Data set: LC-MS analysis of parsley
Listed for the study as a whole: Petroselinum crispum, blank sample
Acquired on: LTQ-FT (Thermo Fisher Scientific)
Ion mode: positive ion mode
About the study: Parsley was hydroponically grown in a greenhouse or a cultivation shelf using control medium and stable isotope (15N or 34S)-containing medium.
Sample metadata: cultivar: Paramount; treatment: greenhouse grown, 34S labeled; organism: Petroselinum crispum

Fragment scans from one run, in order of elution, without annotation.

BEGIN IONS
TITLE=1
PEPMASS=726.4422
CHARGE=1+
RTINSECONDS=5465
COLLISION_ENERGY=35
237.167 18
301.244 37
419.369 24
461.429 16
462.276 44
471.501 16
473.019 17
476.480 33
511.366 27
512.464 58
527.150 19
530.424 100
539.251 26
547.476 16
581.773 21
634.098 16
653.174 35
667.560 15
695.401 16
697.019 24
708.472 25
709.408 72
END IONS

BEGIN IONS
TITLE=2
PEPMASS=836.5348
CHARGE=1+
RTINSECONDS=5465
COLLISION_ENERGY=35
261.182 6
313.227 37
314.280 28
335.338 18
336.352 16
468.280 5
540.401 5
541.324 16
542.361 24
563.219 8
564.224 18
573.418 17
574.503 84
591.473 21
592.424 60
609.185 6
748.469 14
766.427 6
778.555 5
784.425 15
802.426 41
820.289 100
END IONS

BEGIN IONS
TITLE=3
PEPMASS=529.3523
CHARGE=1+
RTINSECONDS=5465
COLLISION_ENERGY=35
183.175 5
209.056 5
223.151 40
227.203 5
229.077 5
255.289 5
279.278 5
283.129 9
285.274 6
297.127 6
301.327 13
341.373 6
401.274 11
409.313 6
419.377 22
437.371 28
455.322 21
473.337 10
485.376 7
493.458 7
501.311 7
511.364 100
END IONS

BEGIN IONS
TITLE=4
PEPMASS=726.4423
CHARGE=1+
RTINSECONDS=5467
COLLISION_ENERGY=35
232.289 17
239.034 19
287.096 14
325.316 15
429.219 22
461.439 17
463.412 39
478.710 30
497.402 15
511.393 15
512.419 31
521.475 38
529.784 46
530.536 100
564.779 23
593.195 16
667.378 25
671.421 15
674.637 59
691.142 14
709.274 20
710.097 23
END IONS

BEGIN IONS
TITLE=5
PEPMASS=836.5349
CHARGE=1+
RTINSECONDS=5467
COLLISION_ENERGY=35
261.297 9
313.259 66
315.316 4
317.386 5
335.327 50
467.288 8
539.283 7
540.505 5
541.241 44
562.146 5
563.292 32
573.449 95
574.403 5
575.464 8
591.310 77
681.667 4
747.464 5
765.510 5
783.534 21
801.436 43
818.679 26
819.395 100
END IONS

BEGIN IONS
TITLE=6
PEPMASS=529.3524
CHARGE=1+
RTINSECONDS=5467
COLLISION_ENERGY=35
159.085 6
185.144 5
187.140 6
195.149 5
223.152 44
229.245 5
263.226 5
279.197 5
283.279 8
287.320 5
297.179 8
301.310 7
343.334 5
401.481 6
419.427 22
437.323 34
455.346 18
473.346 11
483.319 5
485.400 5
493.465 9
511.399 100
END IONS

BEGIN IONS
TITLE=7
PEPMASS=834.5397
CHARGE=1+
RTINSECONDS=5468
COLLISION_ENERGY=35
313.254 46
317.312 4
335.363 28
451.329 4
539.278 30
561.342 17
573.415 76
591.167 63
763.570 7
781.354 14
799.455 36
817.217 100
END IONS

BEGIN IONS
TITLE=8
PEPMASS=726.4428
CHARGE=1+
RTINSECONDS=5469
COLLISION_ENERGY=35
329.311 8
420.337 8
422.246 8
448.423 8
473.186 8
493.711 7
511.150 10
512.447 25
529.442 46
530.464 100
563.480 9
567.339 7
611.653 14
622.807 10
628.158 11
629.500 8
656.436 7
663.835 8
668.556 7
674.274 21
709.501 9
710.754 8
END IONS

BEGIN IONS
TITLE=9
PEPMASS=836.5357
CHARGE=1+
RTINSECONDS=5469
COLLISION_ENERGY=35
261.286 8
313.312 51
335.188 29
467.277 5
540.400 6
541.383 30
563.273 22
573.426 73
574.744 5
590.662 5
591.309 58
592.644 4
765.544 7
783.428 13
800.866 5
801.532 37
819.128 100
END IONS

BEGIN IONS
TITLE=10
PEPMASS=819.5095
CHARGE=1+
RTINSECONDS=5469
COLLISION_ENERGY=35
261.274 8
317.230 5
335.307 15
489.086 4
541.254 28
555.563 4
563.369 13
573.562 29
591.347 100
593.442 4
747.377 8
765.445 8
783.603 6
801.445 53
END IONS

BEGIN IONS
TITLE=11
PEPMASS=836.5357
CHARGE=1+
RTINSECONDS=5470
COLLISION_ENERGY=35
261.261 10
262.142 4
313.274 36
335.350 18
336.307 16
468.056 6
541.240 17
542.244 23
563.191 15
564.327 18
573.499 14
574.527 78
591.305 16
592.368 62
616.604 4
766.415 6
783.927 5
784.581 11
802.428 57
820.267 100
END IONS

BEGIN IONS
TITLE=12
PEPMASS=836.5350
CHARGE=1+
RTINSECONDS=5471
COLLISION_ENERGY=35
243.257 4
261.309 9
313.235 63
317.310 7
335.330 36
467.115 4
541.420 25
563.342 23
573.433 72
575.582 7
590.841 15
591.447 54
747.103 9
765.403 8
783.342 17
801.419 46
819.194 100
END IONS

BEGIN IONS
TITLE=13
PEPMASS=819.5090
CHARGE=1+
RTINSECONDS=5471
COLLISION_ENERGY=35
261.240 7
313.279 28
335.393 13
541.317 23
563.233 16
573.443 34
591.275 100
615.609 8
747.410 15
765.342 7
783.527 8
800.881 8
801.578 39
END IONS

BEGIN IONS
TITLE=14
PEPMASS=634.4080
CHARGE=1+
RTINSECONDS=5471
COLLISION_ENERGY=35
282.319 11
407.450 5
493.377 100
591.315 16
616.442 62
END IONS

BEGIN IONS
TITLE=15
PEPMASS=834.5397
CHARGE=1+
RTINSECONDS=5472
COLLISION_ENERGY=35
261.280 4
313.310 45
335.346 38
451.391 4
465.114 6
539.280 27
561.225 29
573.509 69
590.472 9
591.466 57
693.561 5
763.423 9
781.345 12
798.929 9
799.549 47
817.202 100
END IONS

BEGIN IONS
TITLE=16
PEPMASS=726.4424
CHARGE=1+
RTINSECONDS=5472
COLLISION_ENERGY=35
262.965 36
283.096 20
340.316 13
341.204 13
374.336 15
410.681 18
429.420 12
430.023 29
438.495 13
463.312 14
513.237 15
530.429 57
531.460 100
570.846 15
597.893 16
625.667 12
633.388 21
670.783 14
675.077 22
692.050 19
693.526 26
710.489 29
END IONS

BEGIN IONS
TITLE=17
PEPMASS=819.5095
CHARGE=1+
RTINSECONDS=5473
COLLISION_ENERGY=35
261.262 7
317.328 10
335.326 20
541.317 27
563.333 19
573.483 34
591.329 100
593.345 5
747.405 10
765.474 9
783.501 13
801.465 63
END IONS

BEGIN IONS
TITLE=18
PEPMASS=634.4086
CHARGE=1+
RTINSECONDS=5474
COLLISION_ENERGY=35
282.319 10
313.367 21
407.344 7
493.387 100
591.223 15
616.474 58
END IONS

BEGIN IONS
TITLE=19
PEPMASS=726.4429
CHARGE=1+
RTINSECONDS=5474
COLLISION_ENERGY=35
297.939 13
383.256 13
445.455 16
455.339 17
457.210 17
463.186 35
483.688 13
489.870 15
512.450 14
513.494 29
525.343 18
529.477 24
531.317 100
549.467 33
587.825 30
601.043 15
675.462 34
679.435 16
682.192 15
692.813 18
693.563 17
696.435 23
END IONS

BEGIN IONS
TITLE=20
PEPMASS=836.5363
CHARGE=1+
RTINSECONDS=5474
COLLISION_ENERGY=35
313.293 45
314.269 25
335.294 18
336.286 26
354.154 5
541.238 26
542.384 21
563.237 12
564.271 23
573.560 24
574.521 94
575.561 6
576.555 10
591.762 24
592.504 44
609.212 8
748.239 9
766.515 8
784.624 6
802.333 52
819.652 24
820.267 100
END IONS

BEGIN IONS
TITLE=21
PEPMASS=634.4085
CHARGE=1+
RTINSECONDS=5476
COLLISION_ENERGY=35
282.331 11
313.351 17
407.382 5
493.320 100
591.308 16
616.437 59
END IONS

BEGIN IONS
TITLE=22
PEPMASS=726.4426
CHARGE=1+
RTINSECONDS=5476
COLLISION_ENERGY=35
288.326 18
314.941 19
336.390 19
383.290 26
439.477 16
459.329 16
473.679 18
491.261 19
505.345 17
513.457 19
515.030 20
529.398 52
530.054 20
530.657 18
531.342 51
547.154 16
561.323 27
569.035 21
631.553 19
675.567 34
705.305 30
710.605 100
END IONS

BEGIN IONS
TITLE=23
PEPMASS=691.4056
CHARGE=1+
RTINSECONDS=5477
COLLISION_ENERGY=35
223.193 5
299.151 5
339.077 4
432.359 4
443.451 4
502.401 7
511.380 13
512.434 25
529.303 43
530.414 100
547.428 5
570.282 5
634.599 5
638.498 5
656.139 14
673.212 14
674.299 49
END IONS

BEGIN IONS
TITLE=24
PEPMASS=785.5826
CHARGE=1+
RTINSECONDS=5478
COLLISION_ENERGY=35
343.174 7
346.240 5
370.242 7
371.192 8
375.306 4
387.339 15
453.187 12
497.393 4
504.746 4
505.513 5
630.111 4
644.017 33
644.670 100
687.488 5
725.856 5
767.901 7
END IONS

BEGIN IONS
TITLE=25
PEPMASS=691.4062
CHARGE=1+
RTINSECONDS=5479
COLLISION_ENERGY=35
253.244 4
401.802 5
420.400 5
438.454 7
441.223 6
442.458 9
462.437 6
499.995 5
502.338 11
504.214 11
511.037 5
512.368 45
529.310 72
530.509 100
548.238 5
631.963 11
638.653 8
647.737 5
655.119 4
656.414 8
673.726 19
674.542 63
END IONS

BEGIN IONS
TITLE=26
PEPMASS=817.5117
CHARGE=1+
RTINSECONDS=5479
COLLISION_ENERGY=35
261.295 15
287.164 8
313.319 43
317.228 11
335.342 16
353.328 11
465.324 7
539.265 20
561.303 19
567.431 7
573.578 51
579.280 5
590.765 12
591.428 100
635.453 5
654.742 5
655.592 13
745.724 6
763.540 8
781.367 19
798.713 6
799.484 63
END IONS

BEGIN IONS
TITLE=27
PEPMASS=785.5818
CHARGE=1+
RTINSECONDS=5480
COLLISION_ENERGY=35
366.274 5
387.331 4
503.603 5
576.258 4
605.555 5
619.570 9
644.326 100
687.778 4
END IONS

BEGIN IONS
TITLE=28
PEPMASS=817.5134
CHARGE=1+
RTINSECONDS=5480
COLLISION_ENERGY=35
261.319 8
313.294 25
335.146 14
353.130 4
487.189 6
491.301 6
539.305 14
561.290 29
573.446 27
591.311 100
655.365 17
663.717 5
681.648 5
689.130 4
691.348 5
745.482 8
763.381 10
781.362 16
799.535 45
END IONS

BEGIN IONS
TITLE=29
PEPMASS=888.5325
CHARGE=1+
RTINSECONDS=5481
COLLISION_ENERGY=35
332.313 8
419.321 7
429.286 10
467.297 9
501.971 9
529.309 100
577.997 10
592.936 9
628.541 10
630.798 8
631.581 9
655.187 9
660.570 23
673.525 47
689.793 8
708.400 11
727.426 9
748.665 15
754.306 19
804.927 11
856.807 12
869.958 13
END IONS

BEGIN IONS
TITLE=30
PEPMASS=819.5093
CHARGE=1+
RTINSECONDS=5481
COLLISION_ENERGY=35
262.131 8
313.249 21
314.346 12
335.371 12
336.263 10
541.553 7
542.341 8
563.262 5
564.259 10
573.669 7
574.471 20
591.377 17
592.403 87
637.233 9
748.735 4
761.324 100
766.451 10
802.034 24
802.645 40
END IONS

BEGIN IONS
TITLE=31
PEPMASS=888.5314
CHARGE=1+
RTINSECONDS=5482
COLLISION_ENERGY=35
469.208 8
529.435 100
557.488 4
592.476 5
632.374 19
637.474 5
660.831 8
673.541 43
691.295 7
701.574 6
727.834 6
754.421 16
758.314 7
816.250 7
END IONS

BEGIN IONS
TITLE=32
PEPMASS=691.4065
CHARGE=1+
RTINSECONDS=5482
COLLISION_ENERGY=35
305.180 5
419.454 5
441.316 5
461.276 6
473.404 7
501.467 13
511.324 28
527.529 5
529.454 100
545.432 4
547.475 9
627.777 7
637.464 5
655.449 16
673.354 68
END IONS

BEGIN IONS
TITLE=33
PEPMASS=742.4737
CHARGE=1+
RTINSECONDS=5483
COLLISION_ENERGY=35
231.124 19
236.967 11
272.218 11
313.154 11
341.268 12
402.203 18
414.214 16
462.452 15
490.415 19
543.518 11
545.190 79
600.217 13
601.573 100
610.375 15
630.721 20
647.577 11
689.407 47
707.004 71
711.475 12
724.281 27
725.472 18
727.706 23
END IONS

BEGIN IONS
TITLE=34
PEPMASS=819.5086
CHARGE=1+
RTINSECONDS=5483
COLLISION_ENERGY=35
261.123 5
313.360 15
314.322 22
335.306 6
436.476 5
492.375 6
510.450 5
541.219 9
542.354 11
546.275 5
563.177 11
564.494 14
574.380 29
591.269 17
592.400 100
616.563 5
637.263 9
748.410 8
761.339 81
766.204 7
784.254 10
802.436 80
END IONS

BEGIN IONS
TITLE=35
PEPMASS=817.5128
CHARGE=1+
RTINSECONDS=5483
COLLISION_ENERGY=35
261.298 11
313.338 24
317.229 5
335.210 17
487.334 4
492.353 16
493.423 9
525.030 5
539.318 13
543.197 5
561.227 17
567.480 8
573.512 34
590.648 13
591.431 100
603.465 4
655.619 8
713.414 5
745.134 11
763.407 8
781.374 6
799.558 65
END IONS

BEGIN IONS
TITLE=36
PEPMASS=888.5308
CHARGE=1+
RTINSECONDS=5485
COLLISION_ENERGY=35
343.289 5
406.020 5
437.354 8
470.249 4
511.208 6
527.628 4
529.336 100
631.707 7
632.334 4
660.762 8
673.512 64
691.316 6
726.329 7
804.339 5
841.882 5
END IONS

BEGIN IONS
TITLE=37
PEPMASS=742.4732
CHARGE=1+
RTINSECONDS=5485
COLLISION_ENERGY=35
253.225 24
347.340 42
369.152 26
443.358 21
453.215 25
462.316 29
469.487 21
486.487 21
534.227 34
537.368 31
544.472 22
545.449 100
578.216 23
600.401 27
601.630 66
629.346 29
630.665 30
658.191 25
689.026 94
689.708 21
707.331 75
724.139 93
END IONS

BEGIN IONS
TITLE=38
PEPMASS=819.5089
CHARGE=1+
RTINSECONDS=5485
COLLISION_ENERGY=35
261.705 5
313.339 21
314.298 12
335.326 8
541.234 13
542.197 13
564.341 11
573.384 5
574.354 23
591.311 16
592.443 100
596.860 4
648.686 6
666.411 4
748.645 8
761.425 98
766.486 10
784.508 11
802.362 61
END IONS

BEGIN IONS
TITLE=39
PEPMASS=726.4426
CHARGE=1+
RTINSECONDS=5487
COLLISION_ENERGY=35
229.258 5
297.144 11
366.195 8
455.219 8
461.290 21
493.553 5
501.564 7
502.431 4
511.255 10
528.865 16
529.467 100
547.161 14
573.451 5
673.259 16
677.476 5
691.358 25
708.232 7
END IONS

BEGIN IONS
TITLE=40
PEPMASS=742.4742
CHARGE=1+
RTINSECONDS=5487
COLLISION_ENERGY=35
264.107 16
309.068 22
312.894 21
353.389 33
373.164 23
438.700 17
486.376 16
527.523 45
528.300 18
542.674 17
545.066 90
545.725 26
553.561 23
601.486 73
640.555 22
689.368 100
693.299 28
696.456 25
701.027 19
707.145 34
723.999 60
724.638 33
END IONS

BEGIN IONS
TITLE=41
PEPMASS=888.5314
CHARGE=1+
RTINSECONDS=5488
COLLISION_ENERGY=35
336.407 11
471.532 9
529.531 61
530.407 100
543.570 11
551.992 20
577.418 14
596.552 8
656.547 12
674.485 52
675.202 17
715.207 10
734.403 14
741.805 9
755.566 27
775.791 9
797.919 11
815.538 13
836.387 10
852.099 10
854.175 8
857.443 14
END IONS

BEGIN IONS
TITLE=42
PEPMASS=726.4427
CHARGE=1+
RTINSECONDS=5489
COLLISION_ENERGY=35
297.056 20
312.723 6
319.035 6
357.156 8
373.344 6
393.274 11
419.434 14
443.342 13
461.380 33
493.346 19
506.601 9
511.544 22
521.364 7
529.372 100
597.704 7
620.321 6
637.512 9
638.284 5
640.655 5
673.345 30
691.458 9
709.017 24
END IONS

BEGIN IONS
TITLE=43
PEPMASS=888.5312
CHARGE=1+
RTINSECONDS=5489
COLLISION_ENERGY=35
335.166 9
353.259 7
383.200 8
530.513 100
560.526 8
577.525 8
597.406 14
600.447 9
638.520 17
641.352 9
663.584 16
673.190 20
674.295 32
687.200 14
692.639 18
726.287 13
727.678 7
737.307 12
755.118 15
801.608 12
835.829 8
871.487 53
END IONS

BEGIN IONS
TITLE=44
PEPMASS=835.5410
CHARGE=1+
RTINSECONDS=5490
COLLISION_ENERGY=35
261.325 13
295.113 14
313.319 51
314.336 31
335.224 29
336.393 32
490.236 9
539.297 20
540.389 13
561.369 13
562.397 26
573.773 29
574.613 77
591.518 11
592.452 79
746.631 13
764.453 17
782.478 28
799.937 8
800.591 47
817.676 36
818.419 100
END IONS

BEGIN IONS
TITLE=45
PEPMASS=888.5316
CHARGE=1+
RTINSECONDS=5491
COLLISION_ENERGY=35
447.405 10
512.518 14
529.392 34
530.412 73
533.551 29
555.307 9
593.762 22
610.633 19
619.227 9
631.435 27
632.855 12
633.563 51
638.233 35
656.506 13
673.354 10
674.369 100
692.644 10
727.349 12
735.619 20
804.569 18
836.317 24
871.502 27
END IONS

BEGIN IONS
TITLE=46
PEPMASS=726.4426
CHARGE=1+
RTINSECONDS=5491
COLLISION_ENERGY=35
279.981 15
296.867 9
307.137 10
311.248 9
375.431 14
395.444 7
401.286 5
435.405 13
460.951 6
511.437 24
529.413 100
547.189 28
587.179 10
592.571 6
613.255 7
622.303 6
647.792 8
673.264 6
691.283 25
707.768 13
708.565 32
709.516 11
END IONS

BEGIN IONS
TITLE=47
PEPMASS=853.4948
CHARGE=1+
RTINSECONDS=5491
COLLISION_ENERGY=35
396.731 36
410.878 28
415.229 76
420.794 100
421.485 97
423.243 67
467.242 32
485.304 29
505.014 21
509.108 40
525.092 41
551.330 27
584.525 41
643.077 31
663.665 21
696.578 34
737.349 40
757.402 35
807.551 48
818.328 23
834.819 85
835.454 29
END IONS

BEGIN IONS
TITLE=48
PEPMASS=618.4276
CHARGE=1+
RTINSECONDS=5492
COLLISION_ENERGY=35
181.226 11
211.261 11
221.231 16
225.189 16
233.251 17
234.981 11
251.177 12
255.251 12
259.014 16
269.058 13
270.042 10
285.048 11
359.896 10
365.290 10
383.311 13
401.111 9
414.248 19
490.305 17
520.326 12
567.405 14
582.352 100
600.332 100
END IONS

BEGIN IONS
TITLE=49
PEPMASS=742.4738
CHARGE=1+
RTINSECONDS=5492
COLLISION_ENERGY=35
309.176 36
319.207 29
371.138 20
395.342 25
493.186 26
535.121 18
545.548 43
546.421 66
551.576 19
575.395 36
578.462 30
581.633 45
600.901 26
603.555 20
608.861 25
676.661 28
689.742 23
690.814 21
700.888 30
708.020 47
711.350 19
725.447 100
END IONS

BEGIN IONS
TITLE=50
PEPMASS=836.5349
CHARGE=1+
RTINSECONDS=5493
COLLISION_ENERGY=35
243.251 8
261.205 9
313.368 69
317.307 5
335.291 39
467.108 8
539.417 4
541.305 36
563.254 30
573.383 79
575.600 6
591.274 83
592.400 10
681.604 6
747.510 9
765.491 7
783.527 15
801.464 44
818.607 28
819.389 100
END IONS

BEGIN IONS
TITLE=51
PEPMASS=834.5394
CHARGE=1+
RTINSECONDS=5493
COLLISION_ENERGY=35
243.164 7
261.306 9
313.268 49
317.381 5
335.373 56
465.023 14
539.262 38
561.358 26
573.591 94
590.774 11
591.403 71
615.526 8
693.549 6
745.430 13
763.243 15
781.439 22
798.893 8
799.550 41
817.194 100
END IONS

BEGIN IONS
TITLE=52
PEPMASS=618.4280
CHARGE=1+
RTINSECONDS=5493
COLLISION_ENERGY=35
209.180 12
221.159 16
225.137 14
237.116 13
247.267 8
255.237 27
270.140 10
271.191 8
322.348 8
337.295 15
375.367 9
381.389 10
383.125 18
414.274 21
431.087 11
457.548 8
477.437 25
490.375 15
564.455 9
567.455 11
582.456 46
600.333 100
END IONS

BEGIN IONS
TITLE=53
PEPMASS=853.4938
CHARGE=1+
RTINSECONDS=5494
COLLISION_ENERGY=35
421.339 64
439.431 100
451.455 22
487.652 24
504.841 47
511.230 28
575.281 29
589.629 21
625.124 78
667.258 27
669.685 22
679.923 56
691.667 26
737.272 44
745.616 29
757.840 29
772.186 33
782.692 33
805.712 23
807.760 27
821.443 33
835.333 71
END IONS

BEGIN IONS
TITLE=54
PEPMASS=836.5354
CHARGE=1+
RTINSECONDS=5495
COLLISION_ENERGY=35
261.239 6
313.330 67
317.266 9
335.346 39
353.343 5
467.296 6
539.267 7
541.187 34
562.786 9
563.402 26
573.469 94
574.373 7
575.582 5
591.305 72
592.339 7
608.218 7
747.394 12
765.608 5
783.404 18
801.403 48
818.476 21
819.279 100
END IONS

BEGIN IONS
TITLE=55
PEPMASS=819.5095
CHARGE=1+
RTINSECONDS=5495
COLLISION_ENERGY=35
261.315 12
313.361 23
335.321 16
541.227 21
563.379 14
573.357 36
591.321 100
593.439 6
747.437 8
765.414 7
783.482 8
801.455 49
END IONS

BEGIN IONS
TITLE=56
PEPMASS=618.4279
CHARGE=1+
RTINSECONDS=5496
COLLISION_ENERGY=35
197.077 13
221.141 21
225.211 11
255.268 19
271.267 11
273.288 16
285.215 15
287.247 16
299.033 17
321.938 11
359.887 10
364.293 12
365.298 15
383.347 12
414.493 20
477.383 26
490.374 12
498.453 15
567.486 15
582.465 91
585.278 11
600.374 100
END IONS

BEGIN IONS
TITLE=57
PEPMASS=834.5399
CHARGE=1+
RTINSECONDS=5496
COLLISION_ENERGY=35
261.211 10
313.336 62
317.221 10
335.383 39
353.235 11
539.346 24
561.230 23
573.439 80
578.873 4
591.352 62
745.165 5
763.265 5
781.451 13
798.845 12
799.528 32
817.211 100
END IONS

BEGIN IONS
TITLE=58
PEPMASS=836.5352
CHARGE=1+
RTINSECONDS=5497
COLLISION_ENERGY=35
261.240 6
313.370 64
335.324 41
353.254 5
453.273 5
467.239 6
539.214 5
541.293 43
563.349 32
573.480 84
575.529 7
591.292 78
593.435 5
681.532 4
747.465 11
783.455 13
801.394 40
818.493 15
819.256 100
END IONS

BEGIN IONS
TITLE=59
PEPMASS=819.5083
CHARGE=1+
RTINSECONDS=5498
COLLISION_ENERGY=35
261.171 7
313.372 29
317.212 6
335.391 14
453.375 5
467.320 4
541.254 28
563.326 25
573.455 34
575.603 5
590.798 11
591.411 100
593.395 5
615.520 5
681.497 4
747.632 11
765.353 10
783.447 13
801.464 66
END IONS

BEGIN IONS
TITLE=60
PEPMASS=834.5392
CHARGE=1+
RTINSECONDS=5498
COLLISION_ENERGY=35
261.100 11
313.339 64
335.335 39
465.306 5
539.307 25
561.328 29
573.497 96
591.263 72
608.329 5
745.493 5
763.638 8
781.492 14
799.355 37
816.494 12
817.350 100
END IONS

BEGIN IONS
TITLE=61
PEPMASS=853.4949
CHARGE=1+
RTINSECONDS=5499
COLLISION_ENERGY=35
335.301 12
398.350 31
402.931 17
441.345 32
478.684 11
487.213 14
497.283 12
505.310 100
529.151 13
541.263 16
621.252 14
653.092 21
662.035 14
673.563 24
691.484 44
717.755 31
721.573 26
739.618 19
807.516 74
812.585 26
825.997 18
834.957 21
END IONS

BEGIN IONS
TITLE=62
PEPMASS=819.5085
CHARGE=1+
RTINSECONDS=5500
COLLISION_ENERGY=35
261.113 14
313.331 43
317.238 4
335.365 17
453.253 5
541.287 17
563.437 18
573.401 43
591.342 100
593.592 7
747.496 8
765.626 7
783.403 10
801.431 51
END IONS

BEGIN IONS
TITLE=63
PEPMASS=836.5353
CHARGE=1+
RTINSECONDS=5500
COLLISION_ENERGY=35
261.279 9
313.350 39
314.278 19
335.317 19
336.347 23
467.254 13
539.534 7
540.273 5
541.217 26
542.306 37
563.511 17
564.306 17
573.562 33
574.494 75
591.338 17
592.426 68
748.318 12
784.396 22
802.414 58
818.973 6
820.169 100
END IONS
